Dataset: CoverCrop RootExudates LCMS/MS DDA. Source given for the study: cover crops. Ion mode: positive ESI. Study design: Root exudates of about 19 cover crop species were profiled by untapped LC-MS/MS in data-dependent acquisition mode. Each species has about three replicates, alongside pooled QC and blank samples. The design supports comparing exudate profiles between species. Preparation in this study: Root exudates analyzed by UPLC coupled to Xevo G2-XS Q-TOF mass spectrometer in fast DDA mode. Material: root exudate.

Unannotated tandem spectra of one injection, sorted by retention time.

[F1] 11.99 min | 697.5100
99.986 57 / 131.092 55 / 147.067 25 / 180.079 26 / 213.125 28 / 307.299 30 / 309.276 26 / 313.012 39 / 314.266 30 / 323.124 75 / 329.182 25 / 419.045 26 / 436.415 46 / 438.280 30 / 462.276 28 / 464.163 26 / 595.275 26 / 611.173 27 / 631.256 26 / 653.591 28 / 657.276 31 / 659.930 100

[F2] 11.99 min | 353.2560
81.072 23 / 93.032 20 / 96.092 30 / 109.102 100 / 117.074 27 / 123.116 35 / 137.133 44 / 149.128 28 / 149.138 49 / 151.079 28 / 219.147 27 / 233.151 24 / 249.150 35 / 251.155 21 / 254.868 46 / 255.135 27 / 265.210 42 / 272.202 21 / 273.000 29 / 307.183 33 / 312.324 29 / 336.283 32

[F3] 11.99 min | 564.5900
109.092 14 / 111.117 13 / 137.054 14 / 152.151 17 / 181.127 23 / 185.165 19 / 267.262 22 / 267.273 49 / 296.320 13 / 298.352 32 / 323.195 14 / 326.001 34 / 413.755 13 / 424.384 13 / 441.799 100 / 442.813 20 / 463.242 14 / 468.234 24 / 529.384 13 / 545.410 15 / 548.366 13 / 564.587 27

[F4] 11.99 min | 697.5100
201.057 86 / 207.183 73 / 335.186 54 / 336.214 68 / 340.065 68 / 353.196 65 / 354.317 76 / 375.245 59 / 388.162 59 / 393.159 65 / 411.319 65 / 437.132 57 / 441.159 54 / 485.015 59 / 525.343 65 / 537.206 62 / 559.387 76 / 567.960 59 / 571.134 100 / 605.868 65 / 623.347 62 / 661.276 68

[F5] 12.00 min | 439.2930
109.104 19 / 111.124 25 / 133.090 16 / 141.116 17 / 144.950 22 / 146.068 16 / 171.069 18 / 184.077 22 / 205.197 17 / 338.224 39 / 339.808 30 / 343.339 19 / 381.345 18 / 393.214 20 / 394.376 22 / 397.318 33 / 398.268 39 / 399.204 30 / 399.262 51 / 399.279 34 / 422.299 26 / 439.299 100

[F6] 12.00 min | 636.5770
144.071 6 / 177.116 6 / 245.156 17 / 262.160 8 / 283.264 100 / 284.266 10 / 309.272 34 / 309.289 16 / 309.327 6 / 310.278 17 / 325.166 7 / 353.353 7 / 371.046 6 / 398.362 6 / 491.343 10 / 540.325 6 / 591.524 6 / 592.410 8 / 592.591 7 / 599.339 7 / 601.424 7 / 617.390 10

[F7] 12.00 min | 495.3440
83.088 52 / 87.047 32 / 89.058 28 / 89.065 41 / 133.085 35 / 133.094 77 / 164.082 28 / 187.981 28 / 203.029 28 / 205.048 28 / 249.139 57 / 265.124 30 / 325.038 35 / 367.188 39 / 367.218 29 / 393.215 43 / 397.167 36 / 397.204 29 / 441.374 41 / 449.305 29 / 455.293 100 / 477.335 41

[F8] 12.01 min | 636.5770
133.095 8 / 151.149 7 / 165.022 12 / 199.150 6 / 213.005 6 / 281.245 6 / 281.256 6 / 283.265 100 / 284.064 6 / 284.265 17 / 309.279 73 / 310.285 26 / 367.200 7 / 407.109 12 / 464.517 9 / 516.370 6 / 569.332 6 / 574.442 6 / 578.901 6 / 592.364 6 / 601.402 6 / 606.856 7

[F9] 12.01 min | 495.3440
133.097 78 / 159.964 62 / 180.034 69 / 203.113 81 / 216.912 69 / 241.148 78 / 263.158 100 / 283.178 66 / 285.178 91 / 324.181 84 / 334.129 81 / 335.265 62 / 369.264 100 / 397.289 87 / 413.214 66 / 438.261 62 / 443.377 66 / 454.324 62 / 455.323 62 / 455.382 69 / 477.363 78 / 478.393 62

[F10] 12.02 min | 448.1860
79.055 4 / 109.099 2 / 125.061 4 / 142.940 12 / 142.949 6 / 207.109 2 / 211.056 4 / 213.059 2 / 250.087 3 / 251.118 4 / 261.116 3 / 285.222 3 / 319.254 2 / 329.324 2 / 349.077 3 / 367.190 100 / 376.103 5 / 393.199 3 / 407.226 3 / 407.247 25 / 408.298 6 / 412.370 4

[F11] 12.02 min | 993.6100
413.141 1 / 526.385 1 / 537.349 1 / 595.375 1 / 689.440 1 / 706.984 1 / 730.381 1 / 738.619 1 / 813.740 1 / 826.580 2 / 861.439 1 / 874.498 1 / 877.508 1 / 894.817 1 / 967.666 1 / 971.717 1 / 977.117 1 / 987.104 2 / 993.596 100

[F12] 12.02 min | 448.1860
85.103 3 / 104.103 3 / 122.063 3 / 135.123 15 / 142.938 14 / 205.004 4 / 240.186 3 / 270.227 6 / 282.186 3 / 325.163 3 / 326.199 8 / 333.311 3 / 367.169 10 / 367.193 100 / 367.216 11 / 371.218 5 / 389.322 4 / 407.243 14 / 407.279 3 / 408.257 5 / 430.373 5 / 431.393 6

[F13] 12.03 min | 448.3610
142.939 19 / 142.946 12 / 166.097 10 / 169.133 5 / 222.187 12 / 227.165 5 / 252.197 5 / 272.991 6 / 301.299 10 / 323.053 4 / 327.187 4 / 327.207 5 / 349.290 6 / 367.189 100 / 369.313 9 / 388.359 11 / 389.351 4 / 403.404 5 / 406.288 5 / 407.239 8 / 407.295 7 / 409.263 6

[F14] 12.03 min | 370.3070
70.063 29 / 82.067 92 / 91.055 33 / 92.053 48 / 111.041 29 / 121.103 25 / 161.061 31 / 165.089 27 / 171.122 47 / 175.064 27 / 207.117 43 / 239.094 31 / 255.131 100 / 261.227 33 / 294.052 29 / 297.161 27 / 310.234 43 / 330.172 31 / 353.225 51 / 354.226 45 / 354.313 45 / 355.238 29

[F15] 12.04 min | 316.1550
104.052 10 / 105.064 11 / 127.021 26 / 134.095 100 / 135.099 16 / 149.039 12 / 173.135 11 / 178.112 10 / 187.143 11 / 210.128 11 / 239.112 10 / 242.210 11 / 244.095 11 / 245.089 16 / 245.104 41 / 246.100 17 / 258.106 14 / 275.174 12 / 285.119 13 / 299.245 19 / 301.196 14 / 310.278 10

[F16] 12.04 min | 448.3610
142.939 21 / 142.949 7 / 151.075 3 / 195.112 3 / 224.188 3 / 249.190 3 / 277.234 8 / 327.187 3 / 361.323 3 / 365.210 5 / 367.191 100 / 367.218 5 / 388.360 3 / 390.282 3 / 407.201 4 / 407.247 9 / 407.263 3 / 408.234 3 / 408.252 3 / 409.240 3 / 409.259 6 / 431.430 3

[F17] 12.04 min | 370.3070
95.091 20 / 138.143 25 / 175.068 20 / 175.130 17 / 189.153 33 / 189.176 43 / 203.049 13 / 213.081 18 / 214.069 18 / 227.036 16 / 231.082 14 / 242.108 20 / 252.092 25 / 267.110 14 / 279.218 14 / 296.044 23 / 309.206 14 / 328.213 15 / 329.259 24 / 335.251 13 / 355.208 13 / 370.308 100

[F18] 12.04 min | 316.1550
95.086 22 / 106.068 20 / 116.997 20 / 123.118 35 / 134.090 45 / 134.100 100 / 159.096 28 / 189.155 20 / 191.110 25 / 193.101 20 / 221.133 25 / 244.083 45 / 245.073 28 / 246.095 25 / 246.143 88 / 254.203 38 / 259.237 79 / 271.248 44 / 281.143 22 / 300.187 33 / 300.225 23 / 310.269 28

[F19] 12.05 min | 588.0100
101.060 81 / 140.110 100 / 144.074 60 / 185.078 52 / 201.088 34 / 225.100 57 / 244.097 34 / 250.139 34 / 286.146 34 / 293.226 41 / 362.154 45 / 391.322 41 / 413.087 41 / 425.119 41 / 426.828 59 / 429.288 36 / 461.269 57 / 485.411 36 / 503.324 48 / 524.365 52 / 546.324 53 / 547.237 34

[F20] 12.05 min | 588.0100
123.118 64 / 184.077 59 / 217.142 54 / 234.159 59 / 313.191 51 / 331.146 54 / 332.164 79 / 349.230 56 / 349.266 90 / 359.319 54 / 367.191 85 / 442.129 54 / 447.665 79 / 485.346 56 / 491.308 67 / 521.316 64 / 540.324 64 / 542.350 56 / 542.422 100 / 548.306 56 / 579.338 67 / 582.527 67

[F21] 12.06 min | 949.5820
312.315 1 / 321.763 2 / 383.161 1 / 457.987 1 / 520.102 1 / 532.035 2 / 540.850 1 / 560.391 1 / 573.348 1 / 617.368 1 / 661.326 1 / 679.452 1 / 688.582 2 / 698.334 1 / 750.959 1 / 775.160 1 / 790.592 1 / 799.081 1 / 903.094 1 / 915.474 1 / 918.159 1 / 949.572 100

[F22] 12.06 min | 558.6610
123.123 70 / 125.084 60 / 134.090 55 / 158.938 65 / 177.104 60 / 220.137 75 / 242.938 48 / 260.069 70 / 284.943 48 / 345.288 52 / 363.161 50 / 368.191 50 / 388.366 55 / 409.099 52 / 440.323 50 / 484.276 70 / 498.379 52 / 514.029 50 / 518.378 58 / 520.612 60 / 531.357 100 / 541.331 83

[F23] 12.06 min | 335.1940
82.018 62 / 100.075 35 / 116.056 34 / 123.117 100 / 131.090 51 / 150.036 40 / 161.042 34 / 161.132 62 / 168.063 42 / 182.095 42 / 191.083 45 / 195.121 37 / 214.120 40 / 222.762 37 / 236.205 46 / 251.085 46 / 252.247 60 / 254.250 57 / 264.198 43 / 271.217 57 / 295.281 65 / 318.237 35

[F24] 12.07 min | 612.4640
71.082 25 / 128.147 27 / 133.088 100 / 227.024 34 / 237.047 25 / 269.127 23 / 296.134 23 / 297.164 25 / 312.337 22 / 315.288 23 / 337.331 24 / 395.283 25 / 413.100 22 / 461.388 23 / 466.297 31 / 477.438 37 / 490.243 25 / 553.433 24 / 571.384 22 / 583.390 43 / 583.889 22 / 584.300 25

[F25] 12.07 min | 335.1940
107.087 44 / 111.039 39 / 123.021 39 / 133.983 50 / 137.042 41 / 139.111 39 / 145.096 39 / 149.044 39 / 149.051 43 / 151.053 44 / 165.170 100 / 173.135 48 / 175.159 96 / 188.151 48 / 196.089 80 / 201.174 52 / 215.148 43 / 247.058 44 / 247.091 69 / 254.141 46 / 255.118 70 / 277.182 61

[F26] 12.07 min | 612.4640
101.056 21 / 135.082 28 / 177.054 35 / 221.133 18 / 278.219 22 / 301.287 22 / 315.157 20 / 315.289 21 / 349.190 22 / 425.411 25 / 435.260 28 / 440.459 28 / 511.325 21 / 513.228 18 / 525.098 21 / 529.030 23 / 548.338 36 / 580.434 29 / 583.902 19 / 583.923 21 / 584.400 100 / 594.515 18

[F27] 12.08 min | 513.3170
69.037 45 / 89.060 100 / 111.085 38 / 122.068 30 / 166.102 87 / 184.103 49 / 219.206 27 / 239.238 54 / 263.139 33 / 272.158 33 / 276.180 37 / 284.294 26 / 285.845 45 / 309.200 50 / 323.788 32 / 327.250 39 / 328.195 28 / 412.359 33 / 472.165 35 / 485.263 27

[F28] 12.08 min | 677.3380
102.055 36 / 218.097 51 / 225.111 39 / 227.090 93 / 259.057 39 / 269.142 71 / 289.197 59 / 295.159 43 / 295.217 49 / 310.159 48 / 327.273 100 / 335.148 44 / 337.198 75 / 358.253 44 / 377.167 43 / 392.885 41 / 424.293 75 / 443.693 36 / 467.316 44 / 544.669 72 / 588.870 41 / 669.442 46

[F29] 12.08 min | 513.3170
122.060 64 / 146.069 100 / 165.163 48 / 177.107 78 / 247.035 38 / 267.093 36 / 316.184 55 / 321.182 65 / 333.191 38 / 337.255 40 / 367.034 40 / 377.121 43 / 377.203 36 / 417.379 79 / 431.434 43 / 469.023 43 / 473.337 41 / 513.320 62

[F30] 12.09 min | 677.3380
111.079 1 / 145.099 1 / 208.127 2 / 262.136 1 / 274.084 2 / 323.219 1 / 365.196 2 / 400.217 2 / 413.392 1 / 442.872 1 / 462.312 2 / 465.398 2 / 506.344 1 / 561.418 4 / 564.015 1 / 599.445 3 / 633.396 2 / 641.414 2 / 642.036 1 / 642.595 1 / 656.861 1 / 677.345 100
